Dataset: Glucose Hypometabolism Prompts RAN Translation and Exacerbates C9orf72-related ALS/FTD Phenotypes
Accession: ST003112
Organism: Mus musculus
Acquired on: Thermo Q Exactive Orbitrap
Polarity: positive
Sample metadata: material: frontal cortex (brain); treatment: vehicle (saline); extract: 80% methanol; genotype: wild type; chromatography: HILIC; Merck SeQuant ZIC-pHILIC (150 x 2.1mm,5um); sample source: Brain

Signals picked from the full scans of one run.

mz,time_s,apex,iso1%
156.138,625,5.3e4,-
332.560,626,3.2e5,-
161.128,626,2.8e5,-
132.071,626,2.7e5,-
291.154,626,1.6e5,-
288.118,626,8.1e4,-
686.095,626,7.3e4,-
112.112,626,6.3e4,-
164.128,626,5.8e4,-
288.064,626,5.6e4,-
194.102,626,5.4e4,-
140.070,626,4.7e4,-
173.080,626,3.8e4,-
329.192,626,2.5e4,-
210.087,627,4.5e5,-
124.086,627,3.7e5,-
163.053,627,1.6e5,-
87.055,627,1.6e5,-
358.162,627,1.3e5,-
236.123,627,1.2e5,-
149.070,627,8.5e4,-
164.081,627,7.7e4,-
329.147,627,7.1e4,-
136.075,627,6.9e4,-
165.112,627,5.6e4,-
126.066,627,5.6e4,-
613.086,627,4.4e4,-
115.050,627,4.0e4,-
147.096,627,2.8e4,-
117.065,629,3.3e5,-
246.155,629,2.4e5,-
591.104,629,8.0e4,-
124.039,629,7.2e4,-
343.163,629,6.1e4,-
204.133,629,6.0e4,-
206.077,629,5.8e4,-
163.071,629,5.3e4,-
101.034,629,5.2e4,-
155.042,629,4.2e4,-
716.117,629,4.2e4,-
170.092,630,3.8e5,-
228.110,630,2.4e5,-
132.072,630,1.9e5,-
181.108,630,1.6e5,-
222.054,630,1.6e5,-
341.076,630,1.3e5,-
207.123,630,1.3e5,-
362.130,630,9.4e4,-
466.090,630,9.4e4,-
119.058,630,9.2e4,-
209.103,630,8.2e4,-
146.081,630,8.2e4,-
879.168,630,7.2e4,-
233.914,630,6.6e4,-
155.117,630,6.5e4,-
164.143,630,5.7e4,-
169.985,630,5.2e4,-
122.071,630,4.2e4,-
195.087,630,3.6e4,-
125.071,631,3.0e5,-
438.200,631,1.1e5,-
249.094,631,1.1e5,-
254.018,631,1.0e5,-
165.050,631,1.0e5,-
217.060,631,9.1e4,-
131.081,631,8.8e4,-
488.072,631,7.5e4,-
152.070,631,7.1e4,-
94.052,631,6.8e4,-
211.090,631,5.2e4,-
442.168,631,4.9e4,-
120.055,631,4.6e4,-
100.050,631,4.4e4,-
360.139,631,4.3e4,-
114.061,631,3.9e4,-
113.090,631,3.6e4,-
118.064,631,3.5e4,-
227.060,631,3.3e4,-
427.149,632,1.6e5,-
150.075,632,1.2e5,-
173.020,632,1.0e5,-
195.002,632,9.3e4,-
298.095,632,8.8e4,-
140.010,632,8.5e4,-
323.143,632,8.1e4,-
294.039,632,7.7e4,-
175.107,632,7.1e4,-
578.113,632,6.9e4,-
316.160,632,6.2e4,-
139.050,632,6.0e4,-
681.145,632,5.9e4,-
556.131,632,5.9e4,-
241.048,632,4.8e4,-
100.112,632,4.4e4,-
113.107,632,4.3e4,-
771.185,632,4.2e4,-
161.070,632,3.8e4,-
207.158,632,3.8e4,-
250.050,632,3.4e4,-
173.128,632,3.4e4,-
